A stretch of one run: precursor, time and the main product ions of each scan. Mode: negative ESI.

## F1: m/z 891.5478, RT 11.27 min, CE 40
# Peak m/z	relative abundance
77.9642	244
84.9838	237
124.0812	249
141.8754	254
300.9979	1000
856.7598	251

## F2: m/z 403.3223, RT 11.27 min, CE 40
# Peak m/z	relative abundance
100.9336	170
115.9193	422
130.9431	521
198.9334	176
226.9529	54
300.9745	203
357.3226	61
361.3514	109
403.3227	1000

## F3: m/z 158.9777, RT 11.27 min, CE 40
# Peak m/z	relative abundance
70.9977	60
86.9926	117
102.9875	303
114.9875	93
130.9826	1000
144.9980	26
158.9774	81

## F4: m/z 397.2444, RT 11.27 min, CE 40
# Peak m/z	relative abundance
59.0127	27
77.9126	24
90.9324	100
112.9849	31
131.1401	32
146.9228	106
192.9288	102
256.9333	28
281.2501	37
283.2651	187
300.9672	67
301.0097	115
321.2304	29
339.2399	103
341.2550	322
369.2492	429
397.2452	1000

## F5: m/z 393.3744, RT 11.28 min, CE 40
# Peak m/z	relative abundance
130.9442	23
145.9422	26
247.1512	26
264.0410	27
300.9969	195
325.1870	30
333.0017	30
367.0056	30
393.3742	1000

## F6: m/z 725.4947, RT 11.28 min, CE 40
# Peak m/z	relative abundance
64.0207	144
79.0974	136
112.9857	468
187.9158	161
248.9654	269
270.1906	135
283.2675	344
299.2713	163
301.0029	1000
316.9504	280
351.2538	373
485.2601	203
506.7508	171
516.6863	185
632.6442	187
709.7727	375

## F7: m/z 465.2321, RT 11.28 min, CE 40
# Peak m/z	relative abundance
107.8542	97
114.9881	159
130.9841	259
146.9235	131
158.9797	297
216.8388	104
283.2674	98
300.9763	567
301.0185	162
341.2578	124
369.2555	380
396.8365	133
397.2453	1000

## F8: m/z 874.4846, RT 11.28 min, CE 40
# Peak m/z	relative abundance
64.0882	323
74.8917	245
216.8746	231
300.9881	1000
379.4375	281

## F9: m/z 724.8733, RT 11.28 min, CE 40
# Peak m/z	relative abundance
78.9023	123
112.9856	494
159.1475	128
248.9621	170
300.9883	1000
316.9513	224
411.0449	130
612.5046	129
709.6149	368

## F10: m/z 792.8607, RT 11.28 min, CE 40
# Peak m/z	relative abundance
112.9856	272
300.9801	1000
308.7064	275
637.8508	279

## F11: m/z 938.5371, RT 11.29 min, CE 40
# Peak m/z	relative abundance
112.9856	546
171.1770	556
254.1868	545
300.9736	751
301.0070	1000
313.2098	536
494.3014	717
934.3469	695

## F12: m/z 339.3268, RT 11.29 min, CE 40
# Peak m/z	relative abundance
88.9899	26
108.0910	22
131.1033	26
180.0746	25
183.0135	64
301.0004	135
319.0005	29
339.3271	1000

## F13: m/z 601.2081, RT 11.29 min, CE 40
# Peak m/z	relative abundance
87.0560	171
100.8581	162
158.9797	215
181.1386	191
190.0723	171
224.2338	202
300.9795	1000
397.2512	331

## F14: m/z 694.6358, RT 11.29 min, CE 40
# Peak m/z	relative abundance
78.9586	740
152.9968	611
300.9999	869
599.8239	251
694.6448	1000

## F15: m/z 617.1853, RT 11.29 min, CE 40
# Peak m/z	relative abundance
156.9202	307
174.9571	373
191.8886	330
201.1425	347
300.9456	348
300.9995	1000
301.0734	291
400.8485	298
579.0059	353
605.0940	380

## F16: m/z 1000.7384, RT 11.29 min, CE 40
# Peak m/z	relative abundance
78.9580	133
152.9953	35
159.1361	28
172.8517	25
249.3100	23
279.1997	36
279.2329	1000
300.9789	122
451.9979	22
710.7277	41
777.9945	30
815.8503	29
1000.7394	721

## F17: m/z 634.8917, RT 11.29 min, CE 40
# Peak m/z	relative abundance
158.9787	188
280.1050	120
300.9969	1000
410.8285	145
473.5097	119

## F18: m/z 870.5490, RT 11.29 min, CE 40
# Peak m/z	relative abundance
112.9857	356
217.2382	1000
222.0092	122
242.7401	157
269.8283	116
300.9698	172
301.0033	253
547.3798	123

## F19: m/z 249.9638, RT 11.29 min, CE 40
# Peak m/z	relative abundance
112.9846	1000
113.9879	939
128.9274	32
181.9783	49
198.1080	33
206.0841	36

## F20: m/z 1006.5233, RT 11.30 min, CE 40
# Peak m/z	relative abundance
112.9849	154
300.9887	1000
311.2603	94
710.0828	124
710.2093	214
722.5660	115
861.3699	129
996.0457	109

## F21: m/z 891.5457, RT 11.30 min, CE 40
# Peak m/z	relative abundance
300.9823	1000
305.9001	164
370.9634	184
409.2805	156
710.0855	372

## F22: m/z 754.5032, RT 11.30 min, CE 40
# Peak m/z	relative abundance
73.0252	91
152.9964	129
178.8417	125
214.0007	611
214.0271	1000
241.2103	101
300.9910	433
539.8214	117

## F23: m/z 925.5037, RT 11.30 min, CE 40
# Peak m/z	relative abundance
68.9224	275
149.9971	286
300.9698	1000
301.0138	986
467.1397	325
497.7898	322
698.8223	305
710.1809	496
915.6155	362

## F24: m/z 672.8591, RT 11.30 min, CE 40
# Peak m/z	relative abundance
73.9685	161
78.9580	1000
116.1463	174
125.9215	195
152.9955	838
255.2337	927
256.2396	547
275.7755	167
279.2342	309
290.9037	190
300.9715	368
301.0154	279
392.2345	212
409.2345	185
465.3626	215
525.6649	224

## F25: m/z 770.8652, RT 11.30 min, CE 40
# Peak m/z	relative abundance
279.2375	1000
280.2390	420
293.2149	375
300.9706	473
301.0087	530
305.2913	311

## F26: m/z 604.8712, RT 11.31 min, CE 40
# Peak m/z	relative abundance
128.8628	94
214.1789	1000
214.2053	530
293.0001	113
300.9758	357
301.0179	177

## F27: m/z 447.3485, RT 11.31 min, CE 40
# Peak m/z	relative abundance
118.9664	20
146.9602	480
151.0776	43
174.9310	26
174.9554	1000
225.0098	32
242.9435	403
300.9684	73
301.0125	78
310.9363	55

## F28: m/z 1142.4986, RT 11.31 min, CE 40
# Peak m/z	relative abundance
94.0307	188
112.9854	337
301.0025	1000
709.9985	474
1078.2899	224

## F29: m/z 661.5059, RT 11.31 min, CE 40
# Peak m/z	relative abundance
160.9626	161
215.8647	605
215.8906	1000
300.9737	214
301.0046	276
608.3531	206
658.9349	179

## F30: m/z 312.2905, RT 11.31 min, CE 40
# Peak m/z	relative abundance
91.0213	103
146.9611	168
147.9653	77
174.9572	211
175.9606	275
176.9626	73
215.8308	83
215.8688	232
215.9085	88
301.0017	87
312.2911	1000

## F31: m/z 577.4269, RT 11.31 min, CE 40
# Peak m/z	relative abundance
105.0337	31
133.0285	246
160.0159	20
174.9552	34
175.0387	19
177.0190	41
180.0413	13
222.8479	18
279.7306	16
300.9716	53
301.0148	43
304.9142	29
538.7480	15
562.4039	219
577.4267	1000

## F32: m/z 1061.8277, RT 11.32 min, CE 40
# Peak m/z	relative abundance
279.2374	330
283.2685	437
300.9775	1000
301.0204	304
317.0656	112
451.2953	114
521.2954	118
712.2639	295

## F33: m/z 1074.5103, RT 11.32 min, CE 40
# Peak m/z	relative abundance
112.9851	340
168.0940	272
300.9754	1000
301.0162	591
514.8027	278
625.7098	277
731.6822	283
823.7563	297

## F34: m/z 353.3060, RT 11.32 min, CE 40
# Peak m/z	relative abundance
74.9114	19
96.9598	41
99.9617	20
120.9540	35
120.9625	26
130.9836	27
148.9492	40
148.9598	91
158.9803	24
216.9429	77
285.2749	58
300.9711	83
301.0145	61
307.3007	323
309.2826	26
335.2982	22
353.3062	1000

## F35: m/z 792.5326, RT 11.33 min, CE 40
# Peak m/z	relative abundance
66.9776	234
75.9221	226
112.9860	292
268.8883	224
300.9886	1000
349.8773	260
355.2826	246
416.8433	266
417.0908	258
633.0187	219

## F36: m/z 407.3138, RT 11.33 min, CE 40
# Peak m/z	relative abundance
64.0428	69
157.0006	79
232.8183	71
253.1987	77
300.9785	125
339.2077	121
339.3265	1000
407.3151	780

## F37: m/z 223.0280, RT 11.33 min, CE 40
# Peak m/z	relative abundance
74.9896	78
93.0001	25
149.0086	77
206.9964	38
223.0279	1000

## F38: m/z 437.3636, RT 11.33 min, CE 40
# Peak m/z	relative abundance
152.9970	86
164.9286	105
174.9574	86
232.9168	44
300.9058	33
301.0008	200
393.3741	749
437.3639	1000

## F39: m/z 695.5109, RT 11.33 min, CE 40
# Peak m/z	relative abundance
50.0370	44
78.9579	468
96.9690	57
117.9820	49
151.1595	45
152.9949	450
279.2329	1000
281.3150	50
370.2144	50
415.2270	371
433.2415	74
568.7078	51

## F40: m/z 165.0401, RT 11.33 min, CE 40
# Peak m/z	relative abundance
74.9896	70
91.0210	40
93.0001	23
136.9315	53
149.0088	1000
165.0402	305

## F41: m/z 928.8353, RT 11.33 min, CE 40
# Peak m/z	relative abundance
300.9709	1000
301.0157	679
594.6660	287
603.7926	283
710.2839	534
845.9872	266

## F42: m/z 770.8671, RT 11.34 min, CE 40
# Peak m/z	relative abundance
78.9585	228
127.9023	291
204.9153	246
224.8703	239
266.0927	248
279.2375	778
300.9694	1000
301.0137	807
367.1336	275
601.0685	264
670.5071	261
710.4146	463
710.5346	324

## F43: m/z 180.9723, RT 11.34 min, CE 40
# Peak m/z	relative abundance
112.9845	1000
149.0087	63

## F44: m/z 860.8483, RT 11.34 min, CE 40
# Peak m/z	relative abundance
86.8925	136
159.0922	164
278.9210	146
300.9889	1000
407.3029	148
456.3674	168
588.6027	175
710.5711	240

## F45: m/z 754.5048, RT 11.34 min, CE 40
# Peak m/z	relative abundance
78.9583	320
207.9882	204
279.2365	581
295.2299	492
300.9654	700
301.0107	1000
448.7726	226
710.5432	597

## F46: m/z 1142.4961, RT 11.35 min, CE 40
# Peak m/z	relative abundance
112.9851	570
204.0510	531
300.9758	1000
464.1856	608

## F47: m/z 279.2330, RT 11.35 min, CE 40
# Peak m/z	relative abundance
216.2034	36
238.9958	6
259.0031	6
279.2331	1000

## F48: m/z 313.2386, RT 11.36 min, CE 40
# Peak m/z	relative abundance
74.9896	230
91.0210	1000
93.0012	63
99.0812	60
115.9206	33
129.0926	73
130.9445	46
146.9619	32
174.9560	44
176.9612	37
183.1380	116
252.9921	31
264.9888	35
272.9992	36
295.2316	27
297.0527	28
300.9868	245
313.2392	518

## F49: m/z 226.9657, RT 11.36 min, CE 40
# Peak m/z	relative abundance
70.9977	50
86.9927	79
102.9875	122
114.9875	188
130.9826	828
158.9777	1000

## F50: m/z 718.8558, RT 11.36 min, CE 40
# Peak m/z	relative abundance
174.9571	101
214.2279	1000
222.1927	68
255.2342	136
300.9885	280
520.3892	67
583.9633	73

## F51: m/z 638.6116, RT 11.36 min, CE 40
# Peak m/z	relative abundance
107.8731	111
126.1020	113
204.0880	122
209.7771	132
225.2223	131
267.2349	149
300.2650	127
300.9955	1000
339.3286	166
510.4156	138
638.6093	950

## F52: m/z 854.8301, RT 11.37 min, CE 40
# Peak m/z	relative abundance
85.0687	144
125.1577	201
159.0011	174
168.0285	148
207.0068	143
259.0343	150
300.9945	1000
701.0875	164
711.0389	160
711.1639	257

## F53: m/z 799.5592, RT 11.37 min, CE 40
# Peak m/z	relative abundance
104.9048	164
143.1062	161
262.1013	192
300.9767	1000
684.1442	197
689.8428	170
710.8338	362
728.5623	169

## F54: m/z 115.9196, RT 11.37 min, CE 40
# Peak m/z	relative abundance
62.3891	89
75.6473	63
84.5130	61
99.9256	214
115.9196	1000

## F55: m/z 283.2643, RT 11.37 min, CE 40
# Peak m/z	relative abundance
125.0462	5
166.9936	7
182.9689	5
216.9922	9
242.9902	9
262.9957	9
283.2642	1000

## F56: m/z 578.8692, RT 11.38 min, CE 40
# Peak m/z	relative abundance
102.9557	1000
112.9846	429
133.0288	573
134.0329	104
170.9465	91
177.0206	125
238.9320	445
267.2361	179
279.2365	147
300.9816	276
306.9196	458
322.2811	136
334.2802	130
563.4083	468

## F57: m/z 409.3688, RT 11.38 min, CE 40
# Peak m/z	relative abundance
88.9017	23
102.8807	19
130.9839	57
152.9962	40
158.9795	83
215.2523	181
272.9628	60
279.3265	23
300.9768	48
301.0121	35
363.3635	296
365.3484	35
409.3699	1000

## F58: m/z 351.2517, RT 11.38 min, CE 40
# Peak m/z	relative abundance
112.1403	54
148.8494	55
247.0038	73
247.9011	55
283.2645	1000
300.9943	320
351.2515	659

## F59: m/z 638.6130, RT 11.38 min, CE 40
# Peak m/z	relative abundance
267.2356	135
300.9799	293
339.3302	177
375.8257	110
380.3593	149
382.3732	198
636.2984	99
638.6087	1000

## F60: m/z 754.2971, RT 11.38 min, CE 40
# Peak m/z	relative abundance
66.9156	98
68.9200	89
76.0032	81
78.9585	136
82.9319	82
85.0260	92
129.1630	103
152.9966	110
216.0108	1000
279.2368	307
300.9962	298
473.0760	104
542.4539	116

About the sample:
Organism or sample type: Triticum aestivum
Instrument: Thermo Q Exactive HF-X Orbitrap
Strain: Zhengmai 7698
Material: grain
Method: negative polarity, C18
Extract: 80% methanol
Sample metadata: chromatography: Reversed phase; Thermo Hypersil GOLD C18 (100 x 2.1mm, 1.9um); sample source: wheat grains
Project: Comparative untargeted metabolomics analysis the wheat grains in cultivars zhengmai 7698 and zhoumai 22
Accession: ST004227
